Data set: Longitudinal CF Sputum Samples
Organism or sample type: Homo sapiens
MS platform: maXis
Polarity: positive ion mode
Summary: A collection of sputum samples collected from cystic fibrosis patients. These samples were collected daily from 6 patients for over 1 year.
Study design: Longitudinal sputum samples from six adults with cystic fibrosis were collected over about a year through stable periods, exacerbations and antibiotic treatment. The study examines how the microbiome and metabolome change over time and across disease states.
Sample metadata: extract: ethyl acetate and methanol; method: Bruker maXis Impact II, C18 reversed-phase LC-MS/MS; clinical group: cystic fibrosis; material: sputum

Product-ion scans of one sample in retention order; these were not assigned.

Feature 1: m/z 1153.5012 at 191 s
+++ [above 50% of base peak]:
1153.5004
+ [below 15%]:
1137.4841,1050.5319,1049.8007,1017.7003,992.7191,988.4106,971.4199,964.2665,953.4804,941.3385,892.7838,860.3318,818.3480,740.2898,690.3280,540.2304,469.2432,423.1857,345.1524,284.1582,175.0726

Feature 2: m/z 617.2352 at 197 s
+++ [above 50% of base peak]:
213.1595,185.1653,166.0862
++ [15-50%]:
430.2009,276.1345,229.1493,120.0805,102.0554
+ [below 15%]:
615.6835,614.3754,596.3499,551.7274,550.7302,485.7066,473.5793,472.2396,449.2114,421.6934,416.2417,297.1544,226.1173,101.0744

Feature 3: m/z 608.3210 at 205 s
+++ [above 50% of base peak]:
234.1065
++ [15-50%]:
608.3173,515.3182,267.1348,173.1282,159.0901,129.1033
+ [below 15%]:
560.7501,527.3172,516.3063,508.2668,490.1720,444.6860,394.2084,343.1542,315.1903,229.1189,216.1018,204.0806,147.0813,136.0779,130.0503

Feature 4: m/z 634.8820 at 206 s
+++ [above 50% of base peak]:
634.8816,633.3180,632.3266,205.0970,188.0714
++ [15-50%]:
614.3148,565.2850,556.2831,555.9624,501.7452,501.2473,495.9041,495.5791,495.2416,485.9117,445.2149,415.2336,263.1394,243.1328,215.1373,183.1485,129.1030

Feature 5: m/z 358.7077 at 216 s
+++ [above 50% of base peak]:
254.1611,173.1288
++ [15-50%]:
263.1430,259.1556,255.1616,238.1392,237.1349,195.1139,185.1019,120.0808
+ [below 15%]:
305.1558,209.1389,194.1306,175.1214,174.1326,128.1085,116.0689,115.0902,113.0700,112.0869,110.0734,86.0957

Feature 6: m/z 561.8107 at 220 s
+++ [above 50% of base peak]:
217.1171
++ [15-50%]:
514.2817,496.2689,396.2245,304.1541,215.1392,214.1178
+ [below 15%]:
515.2883,514.3346,510.2714,492.3111,483.2741,429.2608,369.2298,329.1724,315.1699,283.1438,282.1777,242.1542,186.1292,185.1609,120.0815

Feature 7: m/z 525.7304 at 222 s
+++ [above 50% of base peak]:
273.1339,260.1968,129.1031
++ [15-50%]:
525.7278,509.7126,508.6987,460.1938,362.0997,274.1364,256.1104,245.0732,240.1324,239.0807,199.0831,170.0573,169.0731,159.0937,132.1011,132.0805,130.0658,120.0801,104.0535

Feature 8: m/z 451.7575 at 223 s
+++ [above 50% of base peak]:
173.1283
++ [15-50%]:
254.1583,120.0831,86.0982
+ [below 15%]:
402.2310,401.2265,384.2032,373.2330,352.7010,351.7015,271.1746,255.1613,238.1362,237.1342,230.0764,212.0659,201.1223,197.1247,195.1094,174.1336,136.0772,129.1052

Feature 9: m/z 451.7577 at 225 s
+++ [above 50% of base peak]:
173.1280
++ [15-50%]:
401.2270,384.1996,351.7045,254.1599,230.0760
+ [below 15%]:
417.2455,402.2333,352.1992,302.1681,293.6767,281.1130,277.1214,269.1212,237.1355,217.1317,202.0819,201.1214,185.1069,174.1331,120.0832,86.0993

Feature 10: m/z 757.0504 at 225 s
+++ [above 50% of base peak]:
187.1080
++ [15-50%]:
757.0497,665.8669,665.3585,276.0443
+ [below 15%]:
755.3915,750.7070,749.9093,734.6036,727.0762,682.2742,656.8527,656.3634,614.8375,580.3115,565.0281,500.3180,300.1879,288.1600,201.1210,188.1144,185.1672

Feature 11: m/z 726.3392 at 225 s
+++ [above 50% of base peak]:
726.3430
++ [15-50%]:
229.1562
+ [below 15%]:
724.3687,717.3099,716.2516,710.3103,702.5138,699.1194,676.3669,670.2866,653.6324,647.6486,589.8043,584.3085,470.1838,357.2313,355.1599,274.0887,230.1591,214.1615,185.1626,129.1008

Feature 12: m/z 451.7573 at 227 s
+++ [above 50% of base peak]:
173.1289
++ [15-50%]:
401.2261,254.1611
+ [below 15%]:
384.2012,373.2358,351.6994,302.1716,279.1653,255.1660,237.1336,201.1227,185.1017,174.1315,86.0976

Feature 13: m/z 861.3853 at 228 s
+++ [above 50% of base peak]:
861.3810
+ [below 15%]:
858.9905,858.3890,857.7375,857.4470,855.8506,843.9075,843.3699,826.1230,790.0280,777.9268,720.8491,713.8340,708.8673,698.3113,682.8250,628.1203,609.7826,562.2996,449.2312,229.1451,145.0556

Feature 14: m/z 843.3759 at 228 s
+++ [above 50% of base peak]:
843.3812
+ [below 15%]:
840.4327,809.8801,804.8043,791.8285,786.2790,754.4035,749.1265,707.7549,666.8134,603.6188,592.3174,579.3165,539.3329,501.7274,455.2457,413.1996,279.1199,244.1678,244.0868,229.1569,157.1396

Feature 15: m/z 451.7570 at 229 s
+++ [above 50% of base peak]:
173.1291
++ [15-50%]:
351.6986,254.1590
+ [below 15%]:
449.2383,401.2285,384.2001,373.2313,302.1699,284.1542,237.1346,201.1240,185.1035,174.1319,128.1060,86.0990

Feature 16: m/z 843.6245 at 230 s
+++ [above 50% of base peak]:
843.6236
+ [below 15%]:
841.9999,839.6016,838.8687,838.7623,836.8755,836.0417,822.9730,820.4950,818.1241,792.8145,730.7462,696.9005,643.2454,572.2177,525.2701,511.3076,501.1702,473.1841,274.0893,250.1060,229.1510

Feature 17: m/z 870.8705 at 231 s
+++ [above 50% of base peak]:
870.8761,861.1378,844.1215,843.8705,843.6232,843.3782
++ [15-50%]:
868.3862,867.4267,867.3637,866.8903,865.1313,862.1251,862.0650,861.8802,861.6408,861.3880,857.7067,849.6100,848.8689,844.6260,844.3759,843.1118

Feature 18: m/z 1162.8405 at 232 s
+++ [above 50% of base peak]:
1162.8448
+ [below 15%]:
1157.5083,1149.5026,1148.8292,1148.2255,1148.1632,1147.8389,1147.5173,1142.1295,1137.8284,1137.1576,1125.8065,1125.7129,1125.4993,1125.1790,1124.8252,1124.4866,1124.1582,863.4062,862.1650,633.3441,632.3337

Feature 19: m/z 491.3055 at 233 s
+++ [above 50% of base peak]:
284.1225,263.1386,203.1371
++ [15-50%]:
487.2604,486.2554,479.3394,468.3681,460.2790,343.1992,324.1963,270.1196,267.1483,256.1353,235.1139,227.1240,215.1328,187.1051,186.0889,155.0833,129.1035,102.0551,86.1067

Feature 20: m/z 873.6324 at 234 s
+++ [above 50% of base peak]:
872.1304,871.8798
+ [below 15%]:
873.6240,870.8811,870.3737,869.8641

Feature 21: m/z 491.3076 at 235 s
+++ [above 50% of base peak]:
486.2546,468.3699,284.1247,203.1411
++ [15-50%]:
479.3295,397.2049,383.2773,256.1284,102.0557,86.0988
+ [below 15%]:
469.3731,468.2471,451.3307,355.2798,325.7192,270.1941,263.1363,225.1705,215.1393,204.1478,201.1166,140.0806

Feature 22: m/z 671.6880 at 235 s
+++ [above 50% of base peak]:
263.1382
++ [15-50%]:
669.5062,264.1415,136.0756,120.0817
+ [below 15%]:
669.7097,669.2936,669.0978,668.2887,666.4995,665.6973,655.2896,586.3095,585.2972,509.1998,485.2995,378.1700,279.1122,251.1189,159.0938,132.0804,130.0674

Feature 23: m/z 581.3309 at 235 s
+++ [above 50% of base peak]:
556.7696,531.6238,517.3361,432.2185,263.1350,262.1145,234.1231,233.1615,233.1418,186.1230,159.0950,129.1003,120.0829
++ [15-50%]:
579.7779,537.9626,510.1945,392.7392,379.6806,328.1693,299.2021,247.1062,170.1294

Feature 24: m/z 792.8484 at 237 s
+++ [above 50% of base peak]:
229.1546
+ [below 15%]:
699.2419,560.2317,559.2324,455.1747,328.2202,230.1596

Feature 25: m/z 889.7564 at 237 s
+++ [above 50% of base peak]:
244.1273
++ [15-50%]:
886.9920,858.4181,857.4139,768.3644,614.2857,355.1587,245.1315
+ [below 15%]:
887.4855,880.1216,872.3884,860.8753,843.3646,792.8890,551.3041,486.2302,429.2059,414.2045,389.1757,372.1957,356.1678,244.1643

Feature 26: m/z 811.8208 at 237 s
+++ [above 50% of base peak]:
811.8160,229.1554
+ [below 15%]:
809.4382,808.7500,781.5435,776.8751,773.3771,701.8340,699.2416,691.2441,681.7484,674.9806,663.1794,647.9332,619.8282,615.2819,600.2898,414.1554,328.2157,230.1584,116.0788,102.0585

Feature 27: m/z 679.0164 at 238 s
+++ [above 50% of base peak]:
679.0110
++ [15-50%]:
676.3276,675.9048,670.4991,544.2930,263.1408
+ [below 15%]:
675.3478,670.1123,669.8977,657.0918,651.8779,536.0277,431.2108,323.1843,316.0997,309.1534,300.1196,298.1209,229.1563,166.0582,159.0958,120.0787

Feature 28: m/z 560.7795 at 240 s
+++ [above 50% of base peak]:
398.1670,380.1439,251.1002,223.1081
++ [15-50%]:
497.2363,493.2231,429.2341,381.1536,316.1496,287.1320,269.1216,231.1678,215.1398,213.0829,132.1028,120.0801
+ [below 15%]:
452.2217,399.1572,370.1617,353.1496,229.1548,201.1198

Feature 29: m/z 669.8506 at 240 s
+++ [above 50% of base peak]:
263.1404
++ [15-50%]:
313.1523,264.1422,120.0812
+ [below 15%]:
669.8474,666.0026,662.7277,661.3440,606.9577,573.8010,539.2444,476.9142,458.2607,434.7380,375.1901,355.2671,323.1748,313.1836,242.1890,212.1441,201.1192,166.0845

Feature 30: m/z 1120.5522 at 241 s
+++ [above 50% of base peak]:
1120.5537
++ [15-50%]:
629.3488,628.3258
+ [below 15%]:
1118.7487,1116.8846,1113.7709,1041.5912,1038.0450,1030.4052,989.4551,962.9563,953.8829,949.1613,892.4610,816.5358,733.3599,700.3799,697.3101,684.3476,630.5181,493.2488,274.0926

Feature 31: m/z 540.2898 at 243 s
+++ [above 50% of base peak]:
263.1399,173.1291
++ [15-50%]:
297.1505,264.1411
+ [below 15%]:
487.9859,453.2542,351.1902,339.1734,325.2071,277.1162,249.1251,243.1309,225.1253,212.0996,201.1226,174.1362,166.0871,136.0758,129.1019,120.0809,102.0583,84.0833

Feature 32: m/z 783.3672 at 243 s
+++ [above 50% of base peak]:
415.2311,369.1389,211.1414
++ [15-50%]:
579.2706,551.2844,466.1853,416.2364,351.1260,183.1474,101.0742
+ [below 15%]:
590.3714,449.1660,438.2092,387.2011,323.1668,298.1149,255.0985,241.1404,241.0821,226.1155,173.1515,166.0968

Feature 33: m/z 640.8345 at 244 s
+++ [above 50% of base peak]:
263.1352
++ [15-50%]:
586.3118,585.3042,323.1673
+ [below 15%]:
588.2741,587.3165,565.2844,533.3039,497.7682,462.2231,434.2845,420.0197,399.2242,383.9491,358.1674,264.1403,263.2044,261.1220,226.1612,189.1245,167.0806,130.0695

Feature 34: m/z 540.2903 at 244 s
+++ [above 50% of base peak]:
263.1375
++ [15-50%]:
264.1403,173.1271
+ [below 15%]:
538.2414,489.2033,486.2505,472.2603,425.2339,410.2557,326.1553,325.1789,325.1458,297.1606,262.7621,249.1219,231.1110,212.1045,201.1225,187.0848,184.1025,129.1009,115.1001

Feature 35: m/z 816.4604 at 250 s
+++ [above 50% of base peak]:
816.4532
++ [15-50%]:
727.4218,614.3201,596.3185,517.2957,501.2438,315.1656,300.1702,86.0968
+ [below 15%]:
586.3323,541.3249,502.2439,499.2759,428.2508,415.2540,414.2127,410.2484,388.1626,287.1712,272.1736,269.1634,155.0806

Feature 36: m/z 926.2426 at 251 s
+++ [above 50% of base peak]:
923.0123,922.0099
++ [15-50%]:
632.3333,341.1854
+ [below 15%]:
922.7740,922.2100,917.4298,887.1252,780.7522,779.4196,732.3704,724.3734,692.0484,673.7948,636.4942,633.3492,601.3253,591.6071,525.2900,458.2401,415.2006,241.1785

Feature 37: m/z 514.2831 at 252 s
+++ [above 50% of base peak]:
379.2301,312.1533,284.1929,254.1619,197.1284,165.0561
++ [15-50%]:
499.2462,467.8979,454.3567,450.2174,445.1148,427.8889,416.2479,397.8541,374.2458,358.7057,283.9955,247.1297,244.1395,227.1742,225.1248,156.1201

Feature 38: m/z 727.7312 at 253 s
+++ [above 50% of base peak]:
727.7322,215.1414,187.1455
++ [15-50%]:
330.1623,188.1456
+ [below 15%]:
722.0551,721.7169,651.0078,644.3664,641.3401,639.2686,633.1109,612.3205,573.2670,491.2174,442.2676,436.7650,240.1651,227.1746,197.1293,189.1462,101.0805

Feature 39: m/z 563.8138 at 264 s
+++ [above 50% of base peak]:
559.2874,539.9628,351.6975,312.1525,302.1705,285.1334
++ [15-50%]:
563.8095,446.1883,443.8631,424.0106,414.2579,353.0941,352.2164,342.7072,317.1493,311.1647,301.1551,229.1584,225.1187,173.1284,116.0742,84.0797

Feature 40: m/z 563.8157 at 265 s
+++ [above 50% of base peak]:
425.2422,401.2307,397.2426,384.2123,352.7064,312.1538,302.1759,294.1467,284.1560,254.1616,225.1242,173.1312,86.0961
++ [15-50%]:
411.2564,408.2361,398.2452,258.1315,197.1236,186.0900,174.1353,166.0905,132.1042

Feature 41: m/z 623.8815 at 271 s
+++ [above 50% of base peak]:
622.0259
++ [15-50%]:
187.1438
+ [below 15%]:
215.1379

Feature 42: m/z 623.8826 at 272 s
+++ [above 50% of base peak]:
622.0280
++ [15-50%]:
187.1448
+ [below 15%]:
215.1394

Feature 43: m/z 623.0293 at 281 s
+++ [above 50% of base peak]:
623.0307,540.0010
++ [15-50%]:
614.3513,515.6721,475.9860,457.9384,456.0072,403.0070,393.9669,367.2660,278.1332
+ [below 15%]:
553.2100,542.0085,541.0182,537.9971,464.7690,370.8875,253.1706,229.1503,228.9716,188.1469,187.1427

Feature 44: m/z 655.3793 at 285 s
+++ [above 50% of base peak]:
571.3274,472.2574,359.1753
++ [15-50%]:
623.3464,622.3481,594.8260,572.3223,554.3069,543.3251,520.2990,509.2687,492.2379,458.2422,444.2541,442.2680,440.2903,427.2355,379.2339,246.0923,231.1709,231.1149,212.1039

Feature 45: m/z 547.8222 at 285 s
+++ [above 50% of base peak]:
229.1541
++ [15-50%]:
201.1221
+ [below 15%]:
543.3064,519.3107,497.2918,490.2315,487.0546,480.2818,468.2451,454.9203,451.0077,438.2728,423.2214,388.9661,377.2087,327.6642,292.1355,231.1591,187.1167,173.1336,157.0482,110.0770

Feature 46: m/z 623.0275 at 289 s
+++ [above 50% of base peak]:
623.0321,540.0044,393.9690
++ [15-50%]:
618.3027,611.8212,558.0178,544.9016,533.9051,518.0209,492.9973,490.9358,477.9863,475.9856,453.2199,413.9886,347.9189,344.1266,331.9624,311.9457,270.9779,164.0488,155.0835

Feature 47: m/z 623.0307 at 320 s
+++ [above 50% of base peak]:
623.0324,540.0020
++ [15-50%]:
587.0936,558.0172,477.9881,475.9923,460.0389,416.9882,415.9780,413.9720,393.9738,391.9993,380.6845,351.9517,325.1624,297.1395,289.9383,258.1568,208.1503,176.0643,143.0841,96.0034

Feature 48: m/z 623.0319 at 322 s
+++ [above 50% of base peak]:
623.0278,540.0012
++ [15-50%]:
558.0270,514.9745,489.8204,489.7147,477.9852,465.0175,457.9728,455.9812,432.9824,432.6540,424.6750,393.9775,337.1164,334.9596,332.9952,248.1642,238.1486,235.1418,126.0621
+ [below 15%]:
129.0990

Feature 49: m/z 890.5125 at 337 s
+++ [above 50% of base peak]:
229.1555
++ [15-50%]:
629.5450
+ [below 15%]:
890.5198,888.9250,888.5641,887.7842,882.5001,878.4579,853.3968,793.7941,777.9868,770.8650,698.9936,688.5453,673.2761,633.5986,604.9645,408.9952,372.1896,253.1448,230.1561,141.0157

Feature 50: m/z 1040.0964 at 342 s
+++ [above 50% of base peak]:
229.1529
++ [15-50%]:
1040.0929
+ [below 15%]:
1031.5673,981.8797,972.0856,946.8906,945.7221,941.8177,926.5421,925.4951,896.2530,871.4391,856.8782,855.4875,698.4001,670.3751,529.0765,390.2906,355.0962,223.0969,187.0991,181.1193

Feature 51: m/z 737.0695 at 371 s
+++ [above 50% of base peak]:
184.0735
++ [15-50%]:
735.5687,734.5645,560.3024,437.1930
+ [below 15%]:
733.1614,707.3838,652.3427,645.3132,598.8163,551.5042,519.2974,480.3210,459.3568,455.0117,419.2272,374.8568,350.2601,325.1121,215.1446,135.0789,86.0981

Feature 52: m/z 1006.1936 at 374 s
+++ [above 50% of base peak]:
414.1697,283.1281
++ [15-50%]:
1004.5183,964.8414,910.4781,867.8173,866.4617,515.2416,415.1862,343.1980,136.0769
+ [below 15%]:
1004.1934,964.5112,948.5209,910.8021,866.8075,570.3528,514.2385,513.2373,416.1642,284.1862,284.1278

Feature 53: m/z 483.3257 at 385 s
+++ [above 50% of base peak]:
184.0725
++ [15-50%]:
339.2828,104.1072
+ [below 15%]:
483.3217,465.3071,371.2378,343.7740,339.3194,335.1884,330.9308,325.0005,267.1206,256.9971,250.9533,248.0798,239.1300,206.0367,185.0771,124.9990,109.1038,99.0426,93.0682

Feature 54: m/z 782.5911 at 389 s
+++ [above 50% of base peak]:
184.0732
+ [below 15%]:
723.4866,605.5582,575.7775,560.1983,556.2277,524.1655,493.2656,440.5238,426.0414,379.4539,365.3029,352.1910,343.9566,338.2834,337.2707,235.1651,199.1789,189.1553,186.0862,136.0459,121.1006

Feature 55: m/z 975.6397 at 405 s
+++ [above 50% of base peak]:
496.3373
++ [15-50%]:
630.6183,497.3453
+ [below 15%]:
894.6495,794.9559,775.3536,670.6757,651.2861,651.1617,632.6308,616.2390,613.4020,561.3583,555.2538,519.3268,499.2548,478.3221,357.1509,237.1468,184.0828,110.1051,104.1089

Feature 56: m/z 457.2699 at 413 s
+++ [above 50% of base peak]:
417.2351
++ [15-50%]:
176.9918
+ [below 15%]:
451.2125,433.1962,415.2729,399.2208,346.9634,284.2925,246.9857,228.9765,140.0726,120.9678

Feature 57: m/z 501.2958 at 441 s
+++ [above 50% of base peak]:
461.2619
+ [below 15%]:
462.2774,443.2489,341.3022

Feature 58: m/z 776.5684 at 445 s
+++ [above 50% of base peak]:
184.0731
+ [below 15%]:
774.6250,769.4110,721.4686,687.9267,666.3360,651.3740,635.5249,611.6838,592.5824,592.5299,591.5379,567.7194,478.3348,361.2699,339.2834,336.2761,301.1404,185.0761,157.1466,138.0508,123.1178

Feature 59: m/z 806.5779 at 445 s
+++ [above 50% of base peak]:
184.0726
++ [15-50%]:
606.5394,605.5433,361.2714
+ [below 15%]:
806.5807,798.4976,749.5029,667.5936,625.5068,608.8624,601.5331,600.3164,556.1945,449.3648,365.1834,337.2868,331.3311,219.0983,203.1819,203.1231,187.1460,97.1046

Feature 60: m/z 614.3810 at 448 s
+++ [above 50% of base peak]:
520.5046,264.2680,168.0655,138.0566
++ [15-50%]:
521.5073,502.4943,366.1361,204.0860,186.0763
+ [below 15%]:
538.5174,535.3398,504.4996,453.7355,403.2745,366.0999,315.2954,312.1626,265.2668,256.2574,233.1463,205.0916,195.1020
